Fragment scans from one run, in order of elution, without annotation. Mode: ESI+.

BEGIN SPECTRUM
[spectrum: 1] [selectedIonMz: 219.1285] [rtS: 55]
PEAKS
{86.0942, 24}|{90.0552, 45}|
{110.0718, 60}|{157.1333, 35}|
{166.0631, 71}|{178.1268, 16}|
{184.0839, 22}|{184.1040, 21}|
{201.0914, 48}|{202.1091, 100}
END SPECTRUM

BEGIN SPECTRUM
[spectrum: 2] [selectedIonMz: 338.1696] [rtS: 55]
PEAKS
{102.0526, 49}|{129.1023, 25}|
{130.0487, 34}|{148.0616, 100}|
{241.0780, 44}|{241.1252, 28}|
{244.1695, 35}|{258.1630, 27}|
{259.0917, 37}|{286.1484, 38}
END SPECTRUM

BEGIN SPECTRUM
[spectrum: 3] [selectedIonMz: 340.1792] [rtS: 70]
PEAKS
{110.0704, 16}|{147.0798, 15}|
{227.0979, 28}|{244.1308, 100}|
{245.1334, 12}|{266.1222, 29}|
{288.1090, 13}|{305.1338, 14}|
{323.1471, 25}|{324.1516, 7}
END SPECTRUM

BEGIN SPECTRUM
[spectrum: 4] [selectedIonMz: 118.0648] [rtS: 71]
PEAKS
{117.0258, 7}|{117.0537, 15}|
{117.0732, 3}|{118.0656, 100}
END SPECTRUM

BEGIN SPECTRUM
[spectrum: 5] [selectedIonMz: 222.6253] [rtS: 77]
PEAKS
{84.0444, 22}|{110.0592, 23}|
{115.0868, 27}|{130.0480, 95}|
{173.1303, 100}|{184.0925, 20}|
{185.0965, 24}|{185.1641, 43}|
{194.1205, 35}|{201.1226, 29}
END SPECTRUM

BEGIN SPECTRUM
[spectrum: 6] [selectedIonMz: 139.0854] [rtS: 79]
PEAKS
{121.0773, 21}|{139.0851, 100}
END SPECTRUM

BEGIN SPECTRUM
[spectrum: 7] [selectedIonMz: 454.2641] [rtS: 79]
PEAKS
{129.1030, 11}|{147.0767, 10}|
{211.1065, 15}|{215.1390, 77}|
{216.1374, 11}|{228.1338, 12}|
{229.1176, 25}|{229.1517, 12}|
{244.1284, 70}|{454.2628, 100}
END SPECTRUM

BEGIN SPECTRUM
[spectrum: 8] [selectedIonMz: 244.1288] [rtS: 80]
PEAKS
{84.0448, 10}|{120.0709, 15}|
{129.0721, 9}|{129.0928, 13}|
{147.0732, 20}|{158.0862, 9}|
{161.0828, 9}|{183.1148, 11}|
{226.1557, 10}|{244.1290, 100}
END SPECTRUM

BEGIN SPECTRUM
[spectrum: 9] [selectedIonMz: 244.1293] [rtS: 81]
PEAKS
{102.0539, 25}|{115.0939, 18}|
{129.1003, 23}|{183.1118, 27}|
{188.0598, 15}|{199.1429, 21}|
{217.1051, 15}|{217.1359, 35}|
{226.1494, 19}|{244.1288, 100}
END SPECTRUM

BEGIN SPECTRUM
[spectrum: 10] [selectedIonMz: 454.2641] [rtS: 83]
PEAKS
{180.0772, 40}|{211.1094, 19}|
{215.1380, 61}|{216.1395, 10}|
{228.1328, 11}|{229.1143, 33}|
{244.1269, 100}|{307.1388, 13}|
{323.1401, 13}|{454.2627, 69}
END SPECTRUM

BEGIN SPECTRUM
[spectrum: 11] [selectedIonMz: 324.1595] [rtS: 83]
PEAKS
{183.1125, 29}|{200.1501, 50}|
{229.1511, 74}|{244.1620, 25}|
{272.0983, 27}|{272.1342, 100}|
{272.1798, 24}|{290.1373, 31}|
{301.1585, 44}|{307.1466, 24}
END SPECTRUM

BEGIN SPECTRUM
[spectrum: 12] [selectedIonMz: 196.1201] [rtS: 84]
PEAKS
{98.0609, 14}|{120.0813, 100}|
{129.0973, 11}|{130.1011, 11}|
{147.0895, 12}|{151.0733, 12}|
{167.1121, 14}|{169.1024, 10}|
{177.1022, 13}|{180.0974, 10}
END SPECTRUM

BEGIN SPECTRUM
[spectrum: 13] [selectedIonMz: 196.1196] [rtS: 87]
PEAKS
{98.9832, 34}|{103.0538, 50}|
{120.0807, 100}|{121.0823, 61}|
{124.1116, 21}|{130.0921, 19}|
{147.0950, 20}|{147.1191, 32}|
{153.0952, 21}|{169.1274, 30}
END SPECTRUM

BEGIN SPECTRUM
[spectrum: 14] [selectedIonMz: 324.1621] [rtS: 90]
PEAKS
{183.1267, 11}|{183.1483, 28}|
{200.1474, 7}|{213.0861, 9}|
{229.1522, 79}|{230.1598, 10}|
{255.1113, 8}|{272.1353, 100}|
{273.1421, 15}|{301.1625, 50}
END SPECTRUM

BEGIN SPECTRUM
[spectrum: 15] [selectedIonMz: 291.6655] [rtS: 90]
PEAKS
{84.0463, 48}|{84.0777, 58}|
{118.0836, 49}|{129.1049, 75}|
{215.1352, 100}|{240.1068, 68}|
{240.1388, 67}|{247.1067, 54}|
{247.1557, 62}|{283.1453, 42}
END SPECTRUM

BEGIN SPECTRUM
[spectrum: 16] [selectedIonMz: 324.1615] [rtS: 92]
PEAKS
{183.1251, 8}|{183.1489, 12}|
{195.0693, 9}|{200.1469, 8}|
{229.1532, 34}|{244.1378, 13}|
{272.1347, 100}|{273.1384, 16}|
{301.1600, 11}|{324.1614, 9}
END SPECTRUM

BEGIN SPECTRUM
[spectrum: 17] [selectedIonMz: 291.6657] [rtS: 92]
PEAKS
{129.0966, 72}|{132.0689, 45}|
{215.1387, 78}|{219.1583, 61}|
{240.0960, 94}|{240.1310, 82}|
{244.1615, 63}|{245.1274, 45}|
{247.1148, 100}|{254.0906, 40}
END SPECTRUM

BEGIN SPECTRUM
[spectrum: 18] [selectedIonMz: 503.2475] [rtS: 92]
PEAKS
{187.1077, 59}|{226.0777, 18}|
{243.1091, 77}|{244.0976, 26}|
{244.1228, 22}|{344.1808, 33}|
{372.1508, 29}|{486.2134, 18}|
{501.2741, 20}|{503.2465, 100}
END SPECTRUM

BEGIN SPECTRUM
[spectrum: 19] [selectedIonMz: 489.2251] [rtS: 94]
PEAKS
{129.1045, 16}|{147.0755, 21}|
{182.0446, 52}|{203.1022, 49}|
{229.1535, 100}|{231.0938, 28}|
{244.1272, 14}|{245.0771, 14}|
{262.1371, 14}|{263.0656, 29}
END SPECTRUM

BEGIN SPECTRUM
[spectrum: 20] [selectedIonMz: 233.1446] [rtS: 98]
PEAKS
{86.0917, 23}|{110.0704, 75}|
{111.0711, 25}|{116.0728, 70}|
{120.0776, 32}|{132.1012, 21}|
{166.0575, 100}|{167.0634, 55}|
{178.1310, 54}|{223.1554, 27}
END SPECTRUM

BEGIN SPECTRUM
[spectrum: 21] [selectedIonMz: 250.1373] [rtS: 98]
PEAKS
{103.0546, 16}|{104.0535, 20}|
{110.0705, 46}|{120.0798, 97}|
{129.1011, 30}|{156.0762, 57}|
{157.0790, 19}|{219.1499, 100}|
{235.1202, 64}|{247.1462, 22}
END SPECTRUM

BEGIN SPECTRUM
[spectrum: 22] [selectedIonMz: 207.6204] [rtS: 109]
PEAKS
{84.0403, 24}|{101.0735, 20}|
{115.0834, 25}|{129.1004, 16}|
{130.0501, 100}|{143.1181, 25}|
{147.0780, 28}|{171.1157, 28}|
{189.0726, 26}|{206.0524, 29}
END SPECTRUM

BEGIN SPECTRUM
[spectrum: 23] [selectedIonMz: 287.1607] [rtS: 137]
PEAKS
{112.0869, 4}|{116.0700, 100}|
{117.0733, 6}|{120.0809, 9}|
{142.0970, 4}|{156.0947, 4}|
{169.1077, 9}|{186.1340, 8}|
{197.1028, 5}|{214.1287, 47}
END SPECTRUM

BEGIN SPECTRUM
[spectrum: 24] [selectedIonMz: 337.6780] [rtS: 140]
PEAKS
{129.1008, 8}|{143.1168, 53}|
{144.1015, 11}|{169.1327, 14}|
{171.1141, 31}|{227.0961, 11}|
{233.1222, 24}|{244.1290, 100}|
{245.1323, 8}|{292.0869, 10}
END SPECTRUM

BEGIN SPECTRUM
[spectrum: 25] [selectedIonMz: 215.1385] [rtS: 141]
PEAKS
{173.9777, 2}|{215.1382, 100}
END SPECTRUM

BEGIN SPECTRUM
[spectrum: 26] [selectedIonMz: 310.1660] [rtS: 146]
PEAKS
{104.0518, 100}|{106.0505, 11}|
{147.1098, 9}|{206.1002, 11}|
{217.1332, 18}|{226.1539, 8}|
{244.1629, 62}|{245.1266, 14}|
{251.1160, 23}|{279.1116, 21}
END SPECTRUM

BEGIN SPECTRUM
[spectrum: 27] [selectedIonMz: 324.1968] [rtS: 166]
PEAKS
{86.0961, 5}|{116.0700, 100}|
{181.1076, 10}|{185.1656, 9}|
{192.0760, 8}|{209.1023, 37}|
{233.1426, 5}|{244.1317, 14}|
{261.1340, 7}|{322.1836, 28}
END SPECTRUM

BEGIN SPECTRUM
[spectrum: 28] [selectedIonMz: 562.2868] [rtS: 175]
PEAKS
{171.1494, 13}|{187.1069, 76}|
{199.1432, 18}|{211.1407, 13}|
{229.1528, 100}|{230.1613, 13}|
{328.2202, 14}|{334.1754, 16}|
{560.3115, 15}|{562.2889, 43}
END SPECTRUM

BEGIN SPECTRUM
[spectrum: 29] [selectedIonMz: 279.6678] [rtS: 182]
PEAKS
{120.0805, 100}|{121.0816, 19}|
{166.0847, 62}|{167.1159, 11}|
{169.1386, 13}|{171.1476, 62}|
{172.1512, 15}|{182.1142, 11}|
{199.1463, 32}|{263.1435, 14}
END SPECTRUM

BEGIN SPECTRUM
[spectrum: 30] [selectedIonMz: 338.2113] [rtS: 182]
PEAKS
{86.0987, 9}|{110.0708, 11}|
{116.0706, 100}|{166.0588, 13}|
{183.1483, 8}|{193.1471, 8}|
{220.1121, 8}|{237.1333, 30}|
{251.1520, 9}|{261.1393, 9}
END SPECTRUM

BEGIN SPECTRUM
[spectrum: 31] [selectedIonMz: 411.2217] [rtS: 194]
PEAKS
{116.0703, 18}|{169.1337, 100}|
{195.0766, 27}|{197.1263, 33}|
{213.0862, 37}|{215.1384, 70}|
{241.0804, 65}|{272.1586, 60}|
{338.1313, 25}|{367.2388, 34}
END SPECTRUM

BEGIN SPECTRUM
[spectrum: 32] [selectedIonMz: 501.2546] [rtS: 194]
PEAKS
{116.0666, 8}|{173.1254, 13}|
{183.1478, 9}|{213.0882, 12}|
{215.1376, 26}|{226.1163, 12}|
{230.1123, 100}|{231.1126, 10}|
{233.1290, 9}|{340.1603, 8}
END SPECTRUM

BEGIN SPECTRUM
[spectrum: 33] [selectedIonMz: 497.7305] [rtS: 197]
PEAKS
{116.0701, 100}|{120.0659, 6}|
{136.0766, 14}|{183.1450, 8}|
{217.1167, 25}|{229.1482, 13}|
{261.1228, 13}|{359.1163, 10}|
{376.1872, 14}|{391.1631, 6}
END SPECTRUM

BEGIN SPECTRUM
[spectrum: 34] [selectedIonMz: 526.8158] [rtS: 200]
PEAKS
{182.0459, 13}|{185.1268, 74}|
{185.1670, 16}|{213.1593, 23}|
{229.1535, 100}|{245.1857, 26}|
{284.1954, 86}|{302.1534, 19}|
{344.2487, 20}|{397.2779, 79}
END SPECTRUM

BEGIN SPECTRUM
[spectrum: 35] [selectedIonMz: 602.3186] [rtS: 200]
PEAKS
{183.1474, 27}|{199.1070, 29}|
{211.1413, 25}|{227.1009, 26}|
{229.1539, 100}|{230.1140, 31}|
{235.1409, 20}|{331.1617, 29}|
{342.2354, 58}|{602.3210, 86}
END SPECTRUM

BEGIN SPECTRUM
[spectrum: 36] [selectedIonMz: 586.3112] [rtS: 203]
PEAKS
{183.1501, 25}|{204.0967, 21}|
{217.1306, 22}|{230.1150, 65}|
{263.1411, 20}|{284.1259, 17}|
{301.1472, 100}|{302.1482, 17}|
{337.2208, 33}|{365.2219, 17}
END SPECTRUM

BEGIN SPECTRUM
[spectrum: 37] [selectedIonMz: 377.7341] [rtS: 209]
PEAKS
{116.0707, 34}|{169.1369, 20}|
{185.1607, 14}|{225.1685, 17}|
{229.1192, 21}|{229.1546, 100}|
{230.1622, 18}|{254.1999, 16}|
{263.1043, 14}|{282.1921, 15}
END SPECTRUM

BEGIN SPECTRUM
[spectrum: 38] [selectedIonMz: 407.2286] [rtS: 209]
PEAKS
{120.0808, 4}|{137.1111, 6}|
{165.0975, 4}|{169.1357, 8}|
{193.0969, 73}|{215.0908, 4}|
{215.1367, 100}|{216.1412, 15}|
{229.1583, 4}|{407.2282, 10}
END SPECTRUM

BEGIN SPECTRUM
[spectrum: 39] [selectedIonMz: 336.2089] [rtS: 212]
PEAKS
{86.0968, 29}|{120.0788, 93}|
{121.0814, 30}|{132.1009, 100}|
{171.1487, 39}|{183.1223, 17}|
{195.1099, 18}|{197.1247, 31}|
{199.1439, 70}|{294.1812, 16}
END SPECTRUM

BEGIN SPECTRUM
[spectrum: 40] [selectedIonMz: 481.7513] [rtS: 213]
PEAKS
{120.0807, 100}|{171.1117, 22}|
{199.1090, 10}|{217.1341, 20}|
{223.1071, 82}|{227.1025, 31}|
{229.1553, 14}|{245.1270, 23}|
{268.1674, 12}|{326.1696, 16}
END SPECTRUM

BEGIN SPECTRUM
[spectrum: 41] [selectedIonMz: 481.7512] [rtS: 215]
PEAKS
{116.0700, 19}|{120.0785, 100}|
{167.0890, 18}|{215.1357, 19}|
{217.1325, 34}|{223.1046, 52}|
{227.1002, 51}|{229.1569, 65}|
{244.1274, 33}|{245.1264, 31}
END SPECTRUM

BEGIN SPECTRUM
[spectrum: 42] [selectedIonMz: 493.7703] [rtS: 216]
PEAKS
{116.0694, 100}|{171.1492, 18}|
{199.1437, 18}|{229.1544, 49}|
{235.1460, 29}|{245.1231, 26}|
{263.1348, 23}|{337.2272, 24}|
{365.2174, 17}|{383.2306, 21}
END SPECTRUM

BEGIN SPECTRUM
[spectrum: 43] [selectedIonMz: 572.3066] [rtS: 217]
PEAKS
{183.1499, 18}|{217.1269, 25}|
{229.1135, 20}|{229.1539, 100}|
{230.1095, 34}|{230.1554, 26}|
{244.1267, 19}|{245.1183, 27}|
{326.2050, 13}|{344.1747, 16}
END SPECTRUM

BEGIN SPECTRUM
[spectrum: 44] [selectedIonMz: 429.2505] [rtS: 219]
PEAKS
{116.0681, 30}|{202.1494, 14}|
{215.1363, 38}|{229.1510, 51}|
{285.1802, 15}|{296.1026, 25}|
{298.1704, 50}|{324.0881, 16}|
{330.1863, 18}|{429.2486, 100}
END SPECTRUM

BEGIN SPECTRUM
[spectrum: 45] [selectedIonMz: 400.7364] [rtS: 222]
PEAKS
{116.0704, 100}|{154.0777, 23}|
{167.1167, 21}|{225.1329, 28}|
{229.1581, 30}|{230.1477, 26}|
{252.0714, 20}|{267.0710, 19}|
{357.1102, 20}|{362.1928, 25}
END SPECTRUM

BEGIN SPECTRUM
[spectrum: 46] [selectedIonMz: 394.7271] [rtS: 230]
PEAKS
{116.0706, 100}|{120.0725, 55}|
{197.0911, 53}|{208.0373, 53}|
{217.1292, 77}|{229.1556, 62}|
{247.0023, 56}|{253.1069, 51}|
{262.0485, 60}|{316.1753, 53}
END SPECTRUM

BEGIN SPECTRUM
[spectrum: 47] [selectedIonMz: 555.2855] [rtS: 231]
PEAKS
{116.0710, 40}|{120.0813, 78}|
{200.1371, 36}|{223.1067, 90}|
{229.1553, 65}|{236.1408, 90}|
{264.1319, 100}|{326.1884, 41}|
{326.2072, 34}|{360.1949, 42}
END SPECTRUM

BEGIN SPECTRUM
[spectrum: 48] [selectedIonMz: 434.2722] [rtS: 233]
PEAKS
{132.1025, 71}|{169.1333, 29}|
{171.1474, 42}|{195.1136, 34}|
{197.1287, 41}|{263.1429, 58}|
{296.1928, 100}|{297.1957, 29}|
{395.2633, 52}|{396.2697, 37}
END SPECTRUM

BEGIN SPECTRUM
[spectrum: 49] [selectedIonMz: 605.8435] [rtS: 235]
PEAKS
{186.1246, 76}|{187.1084, 40}|
{223.1087, 87}|{244.1279, 100}|
{299.2091, 31}|{313.1493, 42}|
{370.1737, 44}|{412.2205, 43}|
{543.3107, 42}|{605.8434, 34}
END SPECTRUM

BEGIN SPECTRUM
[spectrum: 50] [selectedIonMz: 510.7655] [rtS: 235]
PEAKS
{86.0983, 47}|{148.0589, 100}|
{229.0672, 32}|{229.1552, 33}|
{261.1443, 81}|{332.1616, 58}|
{342.1471, 64}|{360.1584, 76}|
{401.2444, 35}|{459.2279, 27}
END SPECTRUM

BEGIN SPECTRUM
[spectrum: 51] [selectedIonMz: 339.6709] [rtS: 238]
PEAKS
{116.0705, 32}|{117.0782, 16}|
{174.0367, 10}|{240.0243, 21}|
{240.0593, 34}|{258.0575, 35}|
{259.0651, 28}|{283.0661, 10}|
{325.1395, 100}|{326.1288, 24}
END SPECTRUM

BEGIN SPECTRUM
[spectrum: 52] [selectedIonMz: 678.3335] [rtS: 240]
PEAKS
{183.1462, 64}|{211.1444, 37}|
{229.1554, 34}|{240.0455, 39}|
{244.1258, 30}|{258.0600, 45}|
{325.1395, 100}|{326.2071, 33}|
{353.1354, 32}|{678.3397, 38}
END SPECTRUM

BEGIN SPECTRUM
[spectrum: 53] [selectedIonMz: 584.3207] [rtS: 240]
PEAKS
{116.0726, 29}|{183.1486, 32}|
{211.1466, 27}|{231.1228, 70}|
{259.1199, 42}|{326.2033, 100}|
{327.2117, 22}|{356.1703, 40}|
{469.2575, 40}|{584.3278, 21}
END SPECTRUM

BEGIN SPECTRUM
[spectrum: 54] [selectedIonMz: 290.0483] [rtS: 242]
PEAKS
{161.0757, 16}|{183.0369, 11}|
{210.0542, 13}|{211.0385, 13}|
{216.0079, 43}|{230.0325, 11}|
{244.0423, 100}|{245.0402, 42}|
{245.0734, 16}|{284.0717, 14}
END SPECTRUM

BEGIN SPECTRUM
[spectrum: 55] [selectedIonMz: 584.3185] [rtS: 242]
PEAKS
{183.1474, 84}|{229.1561, 59}|
{231.1317, 61}|{232.1255, 55}|
{259.1164, 78}|{326.2048, 100}|
{344.1828, 55}|{356.1620, 55}|
{469.2558, 98}|{584.3181, 63}
END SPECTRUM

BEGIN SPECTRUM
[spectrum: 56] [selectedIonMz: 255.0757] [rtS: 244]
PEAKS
{159.1240, 8}|{181.0799, 9}|
{209.0788, 8}|{210.0802, 7}|
{227.0530, 25}|{227.0799, 75}|
{228.0553, 7}|{228.0859, 17}|
{237.0605, 7}|{255.0720, 100}
END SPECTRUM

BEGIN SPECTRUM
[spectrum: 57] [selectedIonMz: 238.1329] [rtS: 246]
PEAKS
{77.0606, 13}|{105.0313, 25}|
{117.0955, 14}|{118.0928, 12}|
{121.0735, 10}|{163.0121, 10}|
{163.0742, 100}|{164.0731, 4}|
{219.1390, 7}|{238.1361, 57}
END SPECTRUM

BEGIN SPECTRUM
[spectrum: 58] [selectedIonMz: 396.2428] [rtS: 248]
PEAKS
{143.1292, 16}|{158.0525, 20}|
{212.1255, 31}|{229.1584, 100}|
{230.1666, 26}|{280.1429, 17}|
{283.1092, 17}|{324.2177, 20}|
{353.1324, 19}|{353.2133, 18}
END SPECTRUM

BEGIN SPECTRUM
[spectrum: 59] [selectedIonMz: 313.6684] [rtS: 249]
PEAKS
{116.0707, 95}|{160.0509, 8}|
{178.0585, 8}|{183.1475, 19}|
{188.0479, 7}|{206.0556, 25}|
{273.1345, 100}|{274.1368, 10}|
{301.1273, 54}|{302.1323, 10}
END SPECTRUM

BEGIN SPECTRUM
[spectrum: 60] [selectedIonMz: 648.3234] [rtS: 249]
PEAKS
{229.1461, 68}|{244.1331, 87}|
{245.1263, 38}|{252.1352, 39}|
{295.1211, 53}|{323.1125, 43}|
{370.0696, 26}|{438.1822, 27}|
{505.2531, 50}|{551.2561, 100}
END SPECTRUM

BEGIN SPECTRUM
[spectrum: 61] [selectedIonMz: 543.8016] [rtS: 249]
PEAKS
{116.0703, 100}|{203.1063, 12}|
{207.1108, 20}|{211.1396, 27}|
{227.1093, 15}|{229.1555, 93}|
{296.1094, 17}|{312.1428, 13}|
{365.2043, 13}|{392.1685, 17}
END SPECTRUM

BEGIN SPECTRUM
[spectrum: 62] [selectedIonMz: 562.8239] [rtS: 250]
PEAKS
{118.0845, 68}|{168.1000, 53}|
{195.0849, 37}|{217.1319, 40}|
{229.1559, 62}|{249.1646, 36}|
{344.1439, 40}|{344.1819, 100}|
{345.1826, 67}|{360.1955, 42}
END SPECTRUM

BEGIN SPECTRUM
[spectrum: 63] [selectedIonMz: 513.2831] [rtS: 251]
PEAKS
{116.0740, 33}|{120.0836, 22}|
{199.1463, 23}|{209.0919, 28}|
{229.1564, 47}|{230.1690, 24}|
{244.1294, 22}|{245.1108, 100}|
{255.1053, 32}|{314.1812, 27}
END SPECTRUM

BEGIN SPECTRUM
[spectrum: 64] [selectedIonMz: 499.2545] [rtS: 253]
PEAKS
{116.0673, 40}|{229.1467, 32}|
{230.1042, 21}|{243.1098, 100}|
{271.0583, 23}|{271.1068, 84}|
{272.1061, 22}|{368.1615, 42}|
{481.1857, 24}|{499.2523, 55}
END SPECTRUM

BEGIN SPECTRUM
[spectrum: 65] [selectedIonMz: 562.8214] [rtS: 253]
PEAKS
{116.0709, 56}|{118.0898, 33}|
{171.1456, 27}|{199.1423, 88}|
{227.1029, 34}|{229.1569, 33}|
{230.1130, 26}|{344.1797, 100}|
{428.2668, 26}|{455.2643, 41}
END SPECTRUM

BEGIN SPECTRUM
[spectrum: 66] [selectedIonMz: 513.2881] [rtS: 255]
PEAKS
{171.1479, 89}|{199.1413, 66}|
{215.1337, 47}|{229.1331, 42}|
{245.1106, 100}|{291.1027, 28}|
{353.2337, 28}|{359.2117, 34}|
{440.2437, 28}|{475.2651, 31}
END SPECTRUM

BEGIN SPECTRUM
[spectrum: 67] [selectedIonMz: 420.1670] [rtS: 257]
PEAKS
{115.0539, 23}|{163.0341, 22}|
{222.1285, 23}|{229.1129, 28}|
{230.1168, 23}|{231.1231, 39}|
{249.1437, 32}|{306.0923, 29}|
{407.9301, 22}|{420.1708, 100}
END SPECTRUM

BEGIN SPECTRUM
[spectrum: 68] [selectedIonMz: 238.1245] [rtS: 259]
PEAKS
{117.0846, 5}|{161.1311, 11}|
{177.1255, 11}|{179.1002, 12}|
{206.0935, 3}|{238.1249, 100}
END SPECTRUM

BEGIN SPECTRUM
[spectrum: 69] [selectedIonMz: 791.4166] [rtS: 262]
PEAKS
{211.1421, 14}|{229.1521, 58}|
{245.1204, 18}|{258.0635, 19}|
{325.1422, 100}|{326.1442, 16}|
{344.1781, 17}|{353.1333, 17}|
{563.2786, 14}|{791.4210, 74}
END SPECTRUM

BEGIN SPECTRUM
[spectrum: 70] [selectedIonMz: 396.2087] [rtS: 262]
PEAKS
{110.0678, 18}|{124.0743, 18}|
{132.0996, 26}|{147.0809, 17}|
{201.1241, 17}|{212.0407, 16}|
{229.1528, 100}|{325.1418, 52}|
{326.1427, 20}|{353.1332, 47}
END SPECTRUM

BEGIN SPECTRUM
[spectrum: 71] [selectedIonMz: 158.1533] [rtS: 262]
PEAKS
{102.0851, 7}|{158.1541, 100}
END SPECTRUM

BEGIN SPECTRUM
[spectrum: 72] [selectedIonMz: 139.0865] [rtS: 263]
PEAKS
{138.0572, 10}|{139.0623, 30}|
{139.0855, 100}|{139.3599, 4}|
{139.5469, 4}
END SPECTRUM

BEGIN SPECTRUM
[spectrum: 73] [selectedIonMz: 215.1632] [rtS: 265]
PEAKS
{105.0661, 9}|{109.0932, 7}|
{130.0403, 6}|{151.1506, 6}|
{160.1063, 6}|{161.1341, 20}|
{169.1610, 7}|{187.1197, 8}|
{197.1528, 10}|{215.1607, 100}
END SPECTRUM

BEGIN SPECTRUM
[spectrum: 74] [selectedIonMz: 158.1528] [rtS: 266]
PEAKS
{125.0508, 16}|{130.0597, 42}|
{151.9821, 13}|{158.1514, 100}
END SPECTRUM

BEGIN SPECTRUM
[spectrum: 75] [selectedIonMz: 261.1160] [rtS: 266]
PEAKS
{107.0521, 23}|{130.0531, 18}|
{136.0741, 10}|{173.1310, 15}|
{219.1120, 15}|{261.1141, 100}
END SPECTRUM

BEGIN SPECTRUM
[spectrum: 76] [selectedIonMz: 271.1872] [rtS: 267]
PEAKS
{153.1168, 14}|{166.9993, 13}|
{211.1423, 12}|{217.1758, 12}|
{249.0685, 12}|{253.0523, 10}|
{253.1682, 5}|{255.1644, 10}|
{271.1835, 100}
END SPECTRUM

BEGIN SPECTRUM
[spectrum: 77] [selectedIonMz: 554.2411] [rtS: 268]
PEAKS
{185.0676, 12}|{195.0553, 8}|
{196.0550, 10}|{229.1537, 11}|
{264.1130, 60}|{265.1140, 18}|
{292.1089, 100}|{293.1046, 15}|
{295.1651, 10}|{326.2045, 22}
END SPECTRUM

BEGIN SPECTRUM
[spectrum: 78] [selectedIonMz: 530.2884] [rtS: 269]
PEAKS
{116.0705, 21}|{184.1188, 23}|
{223.8734, 24}|{229.1334, 52}|
{229.1568, 100}|{244.1257, 31}|
{332.2116, 26}|{358.1335, 40}|
{399.0490, 21}|{530.2873, 75}
END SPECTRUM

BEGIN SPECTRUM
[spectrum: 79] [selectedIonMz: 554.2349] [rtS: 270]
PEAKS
{167.0559, 22}|{197.1303, 26}|
{213.0685, 24}|{229.1556, 30}|
{230.1138, 20}|{244.1272, 30}|
{280.1419, 100}|{292.1019, 35}|
{308.1411, 64}|{326.1987, 44}
END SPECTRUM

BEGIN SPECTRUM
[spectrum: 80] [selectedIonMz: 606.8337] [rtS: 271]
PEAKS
{214.1576, 28}|{227.1119, 40}|
{230.1147, 31}|{259.1843, 33}|
{342.1836, 35}|{344.1843, 100}|
{345.1875, 33}|{455.2218, 27}|
{583.3234, 37}|{604.2991, 30}
END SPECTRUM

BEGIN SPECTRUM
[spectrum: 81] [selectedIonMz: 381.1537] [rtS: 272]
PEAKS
{86.0973, 34}|{105.0319, 28}|
{229.1586, 21}|{231.1303, 19}|
{271.1603, 14}|{273.1317, 48}|
{274.1317, 15}|{274.2662, 14}|
{339.1920, 20}|{381.1520, 100}
END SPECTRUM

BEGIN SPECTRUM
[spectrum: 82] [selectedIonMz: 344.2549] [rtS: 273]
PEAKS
{113.0707, 16}|{131.0470, 15}|
{159.0420, 21}|{159.0775, 70}|
{276.1808, 15}|{285.0335, 16}|
{319.2232, 19}|{327.1835, 31}|
{327.2257, 100}|{329.1989, 25}
END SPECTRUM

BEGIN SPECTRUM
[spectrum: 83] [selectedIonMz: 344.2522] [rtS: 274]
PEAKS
{96.0894, 26}|{159.0742, 18}|
{175.0120, 16}|{214.1113, 16}|
{223.1456, 28}|{230.1686, 17}|
{233.0932, 18}|{327.2227, 100}|
{328.2109, 20}|{329.2296, 24}
END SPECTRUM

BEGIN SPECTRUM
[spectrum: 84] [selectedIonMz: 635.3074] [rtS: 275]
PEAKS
{116.0726, 26}|{223.0664, 14}|
{233.1361, 22}|{249.2079, 21}|
{357.1810, 100}|{377.2017, 17}|
{493.2020, 16}|{520.2449, 87}|
{521.2374, 37}|{635.3068, 19}
END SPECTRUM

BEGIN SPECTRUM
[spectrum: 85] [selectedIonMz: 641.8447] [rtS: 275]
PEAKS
{227.0982, 21}|{310.1779, 14}|
{328.1996, 19}|{339.1948, 14}|
{342.1925, 30}|{344.1804, 100}|
{345.1739, 22}|{356.1987, 15}|
{455.2616, 22}|{472.2494, 19}
END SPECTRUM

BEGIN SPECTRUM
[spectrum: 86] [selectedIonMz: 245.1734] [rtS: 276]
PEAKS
{93.0890, 79}|{131.0494, 63}|
{133.1091, 94}|{209.1480, 100}|
{217.1357, 73}
END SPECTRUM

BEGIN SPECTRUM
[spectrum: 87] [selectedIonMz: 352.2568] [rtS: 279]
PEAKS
{156.0808, 62}|{157.0780, 16}|
{171.0987, 12}|{195.1304, 10}|
{251.0958, 13}|{261.1971, 13}|
{307.0782, 11}|{307.2036, 14}|
{331.8366, 11}|{352.2568, 100}
END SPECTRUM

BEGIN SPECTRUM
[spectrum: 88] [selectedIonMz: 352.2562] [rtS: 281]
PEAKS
{110.0554, 7}|{110.0619, 9}|
{132.1013, 11}|{156.0765, 14}|
{157.0595, 7}|{242.0690, 12}|
{308.1532, 9}|{335.1797, 9}|
{350.1882, 7}|{352.2544, 100}
END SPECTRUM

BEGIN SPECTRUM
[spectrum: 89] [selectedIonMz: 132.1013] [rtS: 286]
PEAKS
{86.0953, 49}|{132.1025, 100}
END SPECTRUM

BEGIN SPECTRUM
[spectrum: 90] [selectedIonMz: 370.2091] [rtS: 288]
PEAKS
{132.0934, 12}|{188.0453, 14}|
{197.1901, 10}|{206.0606, 11}|
{229.1543, 100}|{231.1245, 10}|
{250.1215, 8}|{273.1351, 46}|
{274.1311, 8}|{301.1298, 53}
END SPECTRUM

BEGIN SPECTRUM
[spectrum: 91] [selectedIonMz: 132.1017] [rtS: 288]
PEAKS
{86.0964, 19}|{132.0991, 100}
END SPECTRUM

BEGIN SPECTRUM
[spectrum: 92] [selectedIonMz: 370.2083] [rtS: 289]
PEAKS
{183.1480, 15}|{206.0547, 21}|
{215.0322, 10}|{229.0964, 9}|
{229.1547, 100}|{231.1308, 17}|
{243.1031, 9}|{273.1279, 43}|
{301.1211, 27}|{302.1375, 16}
END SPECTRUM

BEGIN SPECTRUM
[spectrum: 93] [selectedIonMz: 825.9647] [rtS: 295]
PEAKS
{169.9497, 91}|{221.0991, 61}|
{245.1110, 69}|{379.1229, 92}|
{453.2475, 74}|{466.2770, 65}|
{469.8936, 87}|{539.2863, 65}|
{541.9337, 64}|{675.8806, 100}
END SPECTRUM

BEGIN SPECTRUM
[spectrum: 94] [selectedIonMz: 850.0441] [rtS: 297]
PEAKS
{227.9303, 14}|{451.9641, 10}|
{459.2595, 11}|{523.9542, 10}|
{612.2665, 11}|{676.9763, 11}|
{807.9398, 39}|{808.0044, 100}|
{808.9827, 12}|{850.0439, 34}
END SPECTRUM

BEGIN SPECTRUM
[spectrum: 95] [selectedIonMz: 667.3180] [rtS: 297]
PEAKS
{167.0587, 2}|{185.0709, 7}|
{213.0678, 3}|{264.1097, 36}|
{265.1149, 7}|{292.1076, 100}|
{293.1104, 16}|{294.1165, 4}
END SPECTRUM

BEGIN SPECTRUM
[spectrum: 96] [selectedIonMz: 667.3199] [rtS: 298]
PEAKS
{173.0937, 5}|{229.1498, 4}|
{242.0929, 5}|{245.1212, 6}|
{264.1095, 47}|{265.1244, 13}|
{292.1086, 100}|{293.1089, 13}|
{439.1816, 5}|{471.0780, 4}
END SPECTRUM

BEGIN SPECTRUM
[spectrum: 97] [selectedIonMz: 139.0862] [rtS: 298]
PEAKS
{121.0750, 23}|{121.1251, 5}|
{139.0842, 100}
END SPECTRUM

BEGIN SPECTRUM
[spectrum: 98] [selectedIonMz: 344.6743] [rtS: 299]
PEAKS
{116.0721, 90}|{117.0730, 22}|
{178.1286, 23}|{181.1254, 19}|
{223.1547, 43}|{229.1507, 32}|
{243.1372, 18}|{251.2164, 20}|
{280.0844, 26}|{335.1519, 100}
END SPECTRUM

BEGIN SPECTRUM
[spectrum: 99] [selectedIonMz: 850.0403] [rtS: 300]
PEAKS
{231.0915, 26}|{266.1238, 31}|
{302.1252, 20}|{365.1854, 29}|
{416.0685, 23}|{426.7546, 23}|
{807.9141, 23}|{807.9914, 100}|
{809.0135, 50}|{847.4038, 26}
END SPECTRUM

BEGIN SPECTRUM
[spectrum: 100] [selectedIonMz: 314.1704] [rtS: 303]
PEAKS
{167.0909, 89}|{169.1389, 81}|
{185.0763, 89}|{188.0636, 74}|
{209.0754, 91}|{211.1357, 65}|
{242.0795, 63}|{261.2227, 100}|
{270.9979, 72}|{279.2326, 65}
END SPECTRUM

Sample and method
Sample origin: Staphylococcus epidermidis
MS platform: maXis
Study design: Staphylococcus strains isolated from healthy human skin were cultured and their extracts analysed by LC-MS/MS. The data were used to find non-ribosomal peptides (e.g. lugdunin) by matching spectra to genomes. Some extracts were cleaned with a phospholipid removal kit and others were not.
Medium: Tryptic Soy Broth
Material: bacterial culture supernatant extract
Setting: healthy human skin isolate
Extract: methanol
Title: Staphylococcus healthy skin isolates
Repository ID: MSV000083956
